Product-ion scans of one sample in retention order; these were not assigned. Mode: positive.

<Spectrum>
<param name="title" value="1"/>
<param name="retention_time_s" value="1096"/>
<mzs>716.400 744.300 746.500 830.300 831.600 832.600 856.100 856.700 857.500 858.300</mzs>
<intensities>0.12 0.20 0.12 1.00 0.34 0.15 0.13 0.77 0.29 0.23</intensities>
</Spectrum>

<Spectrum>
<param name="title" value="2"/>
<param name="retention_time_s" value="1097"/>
<mzs>711.500 786.900 830.400 831.700 832.300 856.200 856.700 857.500 858.200 858.700</mzs>
<intensities>0.08 0.07 1.00 0.27 0.27 0.21 0.47 0.27 0.09 0.09</intensities>
</Spectrum>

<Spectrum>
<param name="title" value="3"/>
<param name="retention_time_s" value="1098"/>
<mzs>718.500 745.100 746.500 830.100 830.700 831.700 832.300 833.500 856.300 857.400</mzs>
<intensities>0.12 0.14 0.16 0.47 1.00 0.55 0.44 0.11 0.21 0.23</intensities>
</Spectrum>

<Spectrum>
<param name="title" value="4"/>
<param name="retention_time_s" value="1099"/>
<mzs>718.500 744.400 746.500 772.800 830.400 831.700 832.600 856.700 857.500 858.500</mzs>
<intensities>0.13 0.06 0.11 0.06 1.00 0.43 0.30 0.26 0.08 0.06</intensities>
</Spectrum>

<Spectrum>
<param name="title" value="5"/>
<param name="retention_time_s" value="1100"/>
<mzs>744.500 830.400 830.800 831.300 831.700 832.400 833.300 856.500 857.300 858.500</mzs>
<intensities>0.11 0.92 1.00 0.50 0.61 0.24 0.12 0.42 0.16 0.14</intensities>
</Spectrum>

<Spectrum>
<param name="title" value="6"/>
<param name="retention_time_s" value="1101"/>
<mzs>744.600 745.200 828.100 830.400 830.900 831.800 832.500 835.200 856.800 857.900</mzs>
<intensities>0.16 0.08 0.07 1.00 0.84 0.49 0.08 0.07 0.22 0.08</intensities>
</Spectrum>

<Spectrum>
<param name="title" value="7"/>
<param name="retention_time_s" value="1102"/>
<mzs>692.200 711.400 744.200 744.700 788.200 830.800 831.800 832.900 856.800 857.900</mzs>
<intensities>0.08 0.11 0.13 0.08 0.08 1.00 0.28 0.10 0.20 0.08</intensities>
</Spectrum>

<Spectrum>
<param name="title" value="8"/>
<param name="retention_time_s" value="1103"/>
<mzs>711.400 716.300 744.900 778.900 830.700 831.600 833.600 856.000 856.500 857.800</mzs>
<intensities>0.09 0.08 0.08 0.08 1.00 0.25 0.08 0.17 0.35 0.09</intensities>
</Spectrum>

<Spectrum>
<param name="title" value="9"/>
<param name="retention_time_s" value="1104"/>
<mzs>682.300 744.100 744.700 830.500 831.600 834.800 856.400 857.300 857.900 858.600</mzs>
<intensities>0.16 0.17 0.34 1.00 0.34 0.16 0.44 0.35 0.65 0.17</intensities>
</Spectrum>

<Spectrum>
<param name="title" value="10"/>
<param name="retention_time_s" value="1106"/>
<mzs>744.100 744.700 746.100 747.100 830.300 830.900 831.600 856.300 857.300 857.900</mzs>
<intensities>0.28 0.18 0.29 0.16 1.00 0.45 0.77 0.17 0.22 0.35</intensities>
</Spectrum>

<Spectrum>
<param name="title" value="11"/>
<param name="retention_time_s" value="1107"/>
<mzs>744.100 744.800 747.100 768.600 804.600 830.200 830.800 831.600 856.800 864.400</mzs>
<intensities>0.29 0.30 0.17 0.15 0.27 0.87 1.00 0.61 0.39 0.16</intensities>
</Spectrum>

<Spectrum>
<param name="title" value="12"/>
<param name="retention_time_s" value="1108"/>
<mzs>744.300 744.700 745.500 746.700 804.500 830.400 830.800 831.900 832.700 856.700</mzs>
<intensities>0.35 0.33 0.24 0.20 0.20 1.00 0.99 0.33 0.22 0.40</intensities>
</Spectrum>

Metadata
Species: Homo sapiens
Preparation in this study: Folch lipid extraction of cell pellets with EquiSPLASH and ceramide internal standards; LC-MS/MS on Agilent 6490 QQQ with precursor and neutral loss scans (MS+, MS-, NL87, NL141, P184, P241-P369, P264).
Material: mammary epithelial stem-like cells
Strain: hMEC FL2
Method: NL141 scan
Study: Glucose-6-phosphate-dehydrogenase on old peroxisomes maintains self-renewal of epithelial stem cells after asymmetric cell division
